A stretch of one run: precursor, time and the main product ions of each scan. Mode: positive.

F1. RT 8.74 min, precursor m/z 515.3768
183.095 7
188.100 8
237.108 8
241.121 7
250.205 8
262.169 7
335.174 7
370.361 7
394.781 8
395.204 10
423.267 7
425.321 7
436.995 9
466.814 8
476.583 7
501.073 9
503.687 8
515.373 100

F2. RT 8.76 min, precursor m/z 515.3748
166.081 5
210.779 5
275.085 5
277.189 7
289.094 5
309.180 5
312.214 5
368.716 5
390.262 5
393.308 5
402.965 5
414.302 5
419.838 5
428.874 6
491.294 5
507.361 8
512.562 8
515.377 100

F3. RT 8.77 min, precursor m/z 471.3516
119.106 8
144.073 8
210.129 7
212.206 7
226.237 9
295.963 7
307.213 7
312.133 7
340.919 7
357.950 7
380.697 7
383.221 7
384.446 7
398.396 7
443.078 7
463.698 7
468.528 9
471.349 100

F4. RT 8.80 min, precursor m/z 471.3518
134.992 5
135.872 5
215.124 6
243.296 5
250.161 6
266.138 6
272.001 6
274.147 6
282.130 9
284.155 5
297.090 6
327.263 5
436.242 6
450.347 8
461.485 8
468.498 6
469.342 7
471.354 100

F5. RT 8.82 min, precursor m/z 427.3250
187.925 5
206.965 6
215.915 5
276.788 5
288.907 5
301.197 5
302.196 5
306.818 5
311.290 5
316.194 8
326.939 7
331.761 6
356.084 5
363.658 6
396.147 6
404.173 5
424.836 5
427.324 100

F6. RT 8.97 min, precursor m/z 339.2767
112.117 6
199.118 6
201.182 6
206.184 6
213.126 8
257.238 11
258.241 6
275.244 7
287.272 6
294.198 6
294.226 6
294.725 6
295.182 7
296.710 6
303.220 20
317.107 6
331.201 7
339.277 100

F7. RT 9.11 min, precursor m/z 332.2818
109.101 11
123.116 6
133.137 7
159.054 5
165.122 6
179.171 5
201.148 7
209.184 5
213.193 5
235.114 7
246.019 6
275.108 6
299.944 6
317.277 22
321.198 5
330.280 6
330.711 7
332.281 100

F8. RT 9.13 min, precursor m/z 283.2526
71.063 61
109.096 60
121.098 58
121.927 53
135.119 100
139.106 54
149.127 68
154.019 51
154.165 54
166.160 55
171.129 52
191.182 60
223.185 52
247.236 96
248.227 84
249.161 59
263.233 68
281.189 60

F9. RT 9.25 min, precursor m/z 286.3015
78.061 4
93.093 5
101.989 4
105.073 5
127.141 4
135.126 6
141.114 4
172.121 5
187.070 5
188.059 4
194.875 4
248.235 5
248.938 4
263.854 4
268.722 4
284.010 4
284.287 12
286.301 100

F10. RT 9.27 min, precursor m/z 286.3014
50.072 4
96.867 4
132.974 4
135.968 6
175.057 7
180.163 4
186.047 5
195.233 4
198.072 4
208.094 5
215.001 5
220.933 5
248.244 4
254.098 4
268.288 9
284.285 14
284.317 5
286.301 100

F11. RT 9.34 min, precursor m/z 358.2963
77.003 9
122.080 8
140.045 7
144.059 8
156.086 10
158.966 8
244.903 7
288.914 10
289.960 8
296.014 12
319.227 7
326.234 11
329.709 8
331.214 8
339.861 8
342.313 8
348.784 8
358.296 100

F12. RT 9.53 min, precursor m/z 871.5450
144.061 10
153.065 12
459.187 10
485.141 9
493.758 9
506.223 9
519.247 11
519.869 11
521.740 10
531.487 10
533.242 51
534.244 21
592.245 19
593.252 100
594.261 27
595.269 10
766.712 11
871.544 59

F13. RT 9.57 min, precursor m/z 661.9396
227.187 23
262.165 27
276.189 28
297.897 27
324.113 24
331.116 23
332.969 35
494.785 25
495.245 30
496.282 26
528.769 27
551.311 43
551.352 24
628.076 26
653.940 30
659.361 24
659.441 31
661.940 100

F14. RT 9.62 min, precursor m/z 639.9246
171.112 46
248.125 50
254.135 100
302.137 42
305.168 44
306.243 48
307.155 43
308.141 49
358.301 73
412.833 54
435.038 47
512.516 48
521.754 41
536.762 42
599.397 62
624.535 53
631.409 93
639.917 71

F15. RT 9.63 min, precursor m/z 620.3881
133.087 6
199.110 7
283.215 6
286.299 11
287.293 8
289.198 9
303.238 6
503.223 6
523.202 6
564.260 6
609.929 7
617.405 10
617.490 15
617.909 12
618.411 9
618.495 7
618.655 7
620.394 100

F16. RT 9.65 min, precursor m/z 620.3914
166.088 8
277.209 6
287.308 7
289.168 6
315.179 7
336.245 7
341.250 7
369.094 7
454.241 7
457.819 7
566.835 7
617.485 11
617.876 7
618.384 10
618.418 10
618.526 17
618.585 7
620.389 100

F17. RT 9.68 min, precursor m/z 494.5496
107.967 6
171.093 7
221.929 8
223.744 8
226.944 7
239.153 8
271.306 7
314.998 7
330.371 9
382.834 8
389.064 6
396.428 7
410.314 7
448.503 6
451.056 7
468.273 10
492.542 7
494.549 100

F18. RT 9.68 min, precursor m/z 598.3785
133.080 7
177.104 7
187.116 7
210.103 6
226.932 7
232.115 6
260.168 14
261.151 6
263.113 17
264.148 9
275.112 7
312.327 8
358.307 7
408.840 7
486.932 7
587.896 7
596.408 26
598.379 100

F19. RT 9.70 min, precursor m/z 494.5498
157.080 5
159.049 4
168.095 5
222.908 4
242.277 12
243.296 7
257.013 4
267.139 4
270.303 5
322.210 5
344.862 5
352.398 5
353.195 4
425.325 4
435.220 5
461.382 4
485.869 5
494.551 100

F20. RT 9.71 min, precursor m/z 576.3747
95.095 9
144.061 9
210.108 10
215.825 9
249.149 9
251.150 10
253.122 13
255.184 10
279.144 9
317.277 10
358.289 11
400.791 12
447.386 11
567.693 11
573.379 9
573.858 9
574.397 9
576.367 100

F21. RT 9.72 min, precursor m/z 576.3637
155.103 7
243.137 8
251.112 10
265.158 7
298.155 9
325.257 8
356.768 7
381.229 8
439.249 9
440.242 9
447.201 7
450.271 8
468.842 7
552.704 7
565.357 7
566.347 8
573.386 9
576.364 100

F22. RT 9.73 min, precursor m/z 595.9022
111.112 44
207.139 43
240.902 46
240.942 57
261.097 38
263.119 100
265.148 31
277.188 39
305.144 39
327.173 32
360.246 36
402.250 35
482.248 35
550.815 33
587.371 36
588.397 33
593.351 33
595.911 100

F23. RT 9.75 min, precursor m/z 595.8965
150.881 28
177.096 27
260.168 24
260.917 30
261.139 35
263.118 47
264.125 26
269.293 31
275.148 28
289.158 25
314.017 24
341.331 25
439.916 27
461.249 33
554.352 33
587.386 30
587.886 25
595.897 100

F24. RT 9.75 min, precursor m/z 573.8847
133.082 58
221.129 58
235.121 56
236.128 48
239.086 52
249.177 51
250.170 53
253.277 53
266.144 58
341.329 51
440.229 68
449.287 50
481.776 47
521.195 47
526.063 62
565.385 100
571.221 56
573.878 81

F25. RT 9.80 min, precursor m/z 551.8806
200.130 35
221.126 27
250.157 29
254.135 49
282.308 27
358.745 34
360.828 27
404.013 33
417.224 100
428.314 28
464.491 28
477.983 27
543.359 49
544.369 38
547.355 28
548.738 32
548.804 31
549.343 29

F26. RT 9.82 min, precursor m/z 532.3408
163.108 61
177.107 67
224.871 58
235.125 71
276.202 61
283.165 79
347.176 73
362.175 73
366.815 67
395.707 76
521.304 80
521.358 100
522.868 82
525.264 73
528.892 68
529.561 59
530.359 73
530.587 71

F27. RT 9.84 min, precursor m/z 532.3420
122.078 5
131.078 6
133.084 5
240.911 6
250.186 5
374.247 6
395.208 6
444.717 6
482.493 5
496.752 6
511.746 7
521.852 11
524.102 6
529.342 5
529.528 5
530.289 5
530.369 9
532.342 100

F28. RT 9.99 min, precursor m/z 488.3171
133.077 9
199.129 10
216.920 11
232.116 8
288.160 9
304.741 9
322.750 11
324.221 8
351.189 11
352.922 8
363.225 10
386.258 8
404.201 8
414.124 8
446.392 9
453.088 8
456.382 10
488.317 100

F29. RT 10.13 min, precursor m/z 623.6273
100.074 5
131.918 5
160.014 6
164.925 5
188.876 6
220.224 5
244.965 7
283.041 5
286.282 5
312.315 100
313.316 27
313.363 6
314.323 14
355.900 7
379.839 6
420.889 7
620.398 6
620.904 8

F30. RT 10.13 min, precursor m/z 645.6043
121.121 6
152.025 7
171.171 6
184.167 7
244.860 6
276.119 7
297.334 6
303.311 7
312.312 23
313.312 9
334.297 100
334.382 6
335.303 26
336.313 16
338.326 14
362.914 8
642.876 7
643.274 6

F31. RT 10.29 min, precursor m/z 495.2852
97.094 12
132.866 11
139.114 12
145.071 11
186.988 11
210.180 12
242.278 14
270.297 18
277.785 11
281.303 11
308.327 18
360.315 36
406.268 11
434.486 11
461.440 19
476.305 11
477.465 21
495.285 100

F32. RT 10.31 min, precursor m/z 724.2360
242.194 6
279.094 8
415.093 6
417.100 6
534.969 6
667.184 17
668.182 8
669.177 9
670.161 6
683.206 100
683.320 7
684.214 32
685.208 72
685.411 10
686.215 28
687.200 7
721.468 6
724.227 23

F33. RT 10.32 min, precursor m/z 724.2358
335.025 6
416.108 6
417.089 5
433.098 5
435.107 4
495.055 5
627.152 8
629.156 5
667.183 20
668.183 6
669.178 5
683.215 100
684.214 48
685.209 33
685.420 7
686.218 10
686.418 5
724.239 16

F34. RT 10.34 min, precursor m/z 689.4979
114.086 8
202.069 9
224.003 8
350.212 8
354.355 9
357.306 8
358.330 8
369.270 8
394.255 7
525.949 9
549.470 10
551.464 9
645.392 8
685.418 9
686.403 20
687.436 11
687.638 10
689.498 100

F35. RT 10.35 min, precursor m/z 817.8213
308.145 5
342.851 5
349.855 6
360.317 9
371.089 6
415.227 6
422.775 5
450.799 5
476.309 6
480.242 5
480.500 100
481.229 6
481.504 38
482.511 20
483.541 5
484.522 5
544.815 5
770.557 5

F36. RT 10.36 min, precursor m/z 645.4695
175.954 8
191.166 9
305.127 7
307.158 10
307.187 7
307.883 8
311.280 8
312.274 8
312.313 20
313.242 9
329.142 10
338.329 24
341.172 8
355.161 7
601.416 8
642.442 7
643.243 10
645.473 100

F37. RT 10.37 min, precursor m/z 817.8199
226.941 8
238.053 6
261.007 5
276.033 6
289.144 5
342.850 5
360.304 5
380.887 6
432.455 5
471.772 5
480.501 100
480.589 5
481.503 23
482.512 31
483.517 7
484.509 6
598.471 7
773.095 5

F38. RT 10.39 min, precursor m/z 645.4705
122.054 6
126.915 6
172.978 9
207.102 6
212.200 7
236.119 6
255.003 6
282.272 6
305.160 6
306.888 10
312.314 14
317.224 7
320.116 7
410.467 6
412.235 6
519.850 6
642.422 6
645.472 100

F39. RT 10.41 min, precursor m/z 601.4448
215.132 9
229.008 8
235.120 9
260.120 8
263.114 14
264.112 8
311.248 8
331.176 8
344.840 9
360.320 8
471.366 8
501.523 8
506.263 12
562.521 8
583.002 8
598.369 9
599.855 8
601.446 100

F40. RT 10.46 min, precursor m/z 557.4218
216.920 9
218.916 9
220.939 9
221.111 10
286.261 10
293.141 11
303.294 10
360.319 9
368.857 10
439.754 10
483.827 11
512.971 9
528.201 10
534.932 9
555.330 13
555.832 25
555.885 13
557.424 100

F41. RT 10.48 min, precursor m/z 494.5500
157.080 3
158.956 3
162.192 3
186.126 4
204.040 4
226.950 3
231.052 3
241.978 4
242.282 5
243.279 4
254.273 3
270.314 4
271.299 3
310.900 4
360.317 8
392.956 3
436.729 4
494.551 100

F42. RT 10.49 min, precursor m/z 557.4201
97.102 6
193.898 6
194.015 6
216.916 5
221.102 6
245.002 5
296.154 5
306.254 6
308.277 6
352.886 6
360.297 6
376.885 6
439.057 8
463.830 6
555.362 6
555.843 6
555.904 6
557.419 100

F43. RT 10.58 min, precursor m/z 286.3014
68.027 6
123.999 5
134.060 5
151.038 4
160.960 5
163.892 5
175.054 5
176.824 7
186.050 5
189.848 5
200.922 5
220.975 8
246.957 5
266.284 5
267.275 7
284.110 4
284.287 75
286.303 100

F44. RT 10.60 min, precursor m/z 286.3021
133.882 6
146.055 4
171.026 5
175.063 5
204.903 7
219.056 5
227.910 5
232.861 5
239.933 4
241.066 7
265.236 5
268.298 10
269.309 4
283.839 5
284.284 47
284.325 10
286.300 100

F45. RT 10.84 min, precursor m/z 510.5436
109.099 6
137.128 5
165.153 5
240.241 6
254.274 7
258.266 13
282.303 11
283.310 7
284.296 5
336.823 5
342.873 5
395.699 6
440.935 5
451.213 5
492.527 10
493.539 5
508.564 21
510.543 100

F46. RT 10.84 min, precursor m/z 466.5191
115.051 7
133.974 9
167.133 7
200.948 9
204.897 9
242.269 7
242.939 10
243.929 10
274.867 7
345.805 7
366.224 7
418.901 8
439.766 7
440.154 9
463.247 5
464.388 7
466.523 100

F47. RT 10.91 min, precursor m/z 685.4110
144.066 7
175.078 10
216.910 7
226.941 8
241.928 7
311.286 11
338.337 10
379.223 11
403.265 10
428.273 8
444.768 10
574.799 7
629.948 9
634.326 8
637.749 8
682.865 8
683.531 7
685.411 100

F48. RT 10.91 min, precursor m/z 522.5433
250.160 7
268.282 8
270.275 24
273.918 9
284.280 9
285.289 8
301.726 14
303.727 7
322.857 8
354.400 7
389.873 8
399.242 7
404.117 9
460.792 9
519.324 14
519.497 7
520.318 9
522.547 100

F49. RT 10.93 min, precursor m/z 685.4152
58.000 10
121.102 11
200.998 9
240.899 10
312.284 9
313.263 9
398.249 10
441.274 10
577.646 9
595.277 9
617.447 9
621.395 9
648.424 14
664.404 9
668.504 12
683.412 9
683.514 9
685.411 100

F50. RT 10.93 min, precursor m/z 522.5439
108.064 11
239.224 7
270.270 7
271.271 8
286.295 10
322.857 8
371.235 7
388.856 7
402.813 7
412.158 10
417.724 9
469.208 7
480.501 8
487.815 7
506.493 8
519.474 11
520.408 8
522.547 100

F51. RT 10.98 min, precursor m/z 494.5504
188.906 3
195.882 3
210.785 4
235.126 3
242.280 9
243.285 6
259.308 3
266.983 3
268.303 4
270.301 6
281.162 4
290.961 4
312.323 5
355.743 3
407.352 4
417.163 3
492.366 3
494.552 100

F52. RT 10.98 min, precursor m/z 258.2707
73.918 9
88.000 9
99.002 8
122.004 8
144.060 10
150.068 9
156.056 10
159.064 8
168.914 10
174.056 9
175.056 36
188.062 9
188.972 8
189.070 10
193.214 13
230.846 8
256.289 8
258.272 100

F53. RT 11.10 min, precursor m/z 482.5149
144.061 12
145.061 6
159.077 6
230.242 7
240.266 6
242.272 6
254.276 15
255.296 7
257.293 7
258.261 7
270.267 7
349.129 7
353.367 7
380.410 8
397.209 6
464.502 10
480.511 60
482.514 100

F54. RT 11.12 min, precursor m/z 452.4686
107.965 6
110.091 7
160.985 5
179.094 5
216.920 5
228.223 25
256.259 10
257.253 6
261.151 5
267.952 6
339.858 8
341.367 6
408.421 5
409.226 5
413.387 6
421.724 6
449.354 6
452.468 100

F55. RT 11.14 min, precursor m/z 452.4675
116.102 4
123.121 5
133.075 4
136.107 5
154.113 5
184.201 4
214.250 5
216.917 4
228.228 12
229.227 4
256.255 11
257.256 5
262.314 4
312.313 6
366.400 4
382.298 4
386.161 4
452.467 100

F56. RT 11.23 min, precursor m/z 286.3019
100.070 7
155.130 7
168.844 6
175.055 8
189.018 7
200.054 8
209.267 6
210.077 6
210.958 6
223.131 6
243.122 6
254.320 6
261.740 6
268.282 7
284.296 7
284.321 13
284.356 10
286.302 100

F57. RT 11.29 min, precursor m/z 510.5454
125.138 11
144.059 15
144.135 9
175.959 10
226.953 9
252.786 9
254.276 33
255.299 9
256.253 15
258.271 23
282.308 24
304.848 10
388.350 12
492.521 17
493.531 16
507.459 11
508.531 81
510.546 100

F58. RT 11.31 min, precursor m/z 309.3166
142.045 4
176.131 6
184.882 5
193.081 6
223.137 7
234.971 6
254.275 20
257.808 4
280.296 11
283.993 5
293.296 3
298.877 5
307.152 4
309.317 100

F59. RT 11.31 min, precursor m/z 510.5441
144.054 7
145.013 8
172.021 7
226.947 7
242.279 7
254.276 17
256.783 7
262.078 6
299.310 6
340.349 7
342.843 7
470.459 8
479.564 7
492.548 9
507.532 11
508.429 7
508.528 86
510.547 100

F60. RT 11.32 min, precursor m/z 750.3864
336.239 5
385.246 6
388.342 41
389.351 9
391.203 5
403.169 6
524.248 5
617.490 15
693.334 9
708.434 5
708.929 7
709.360 100
709.463 5
710.360 57
711.359 74
712.353 31
713.356 5
748.488 5

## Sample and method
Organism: Pseudomonas aeruginosa and Staphylococcus aureus
Acquired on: maXis
Preparation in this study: Ethyl acetate extraction of cultures; LC-MS on a maXis qTOF instrument.
Sample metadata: treatment: co-culture; extract: ethyl acetate; genotype: wild type (S. aureus JE2)
Dataset: Extractions of P. aeruginosa CF and S. aureus JE2 interactions
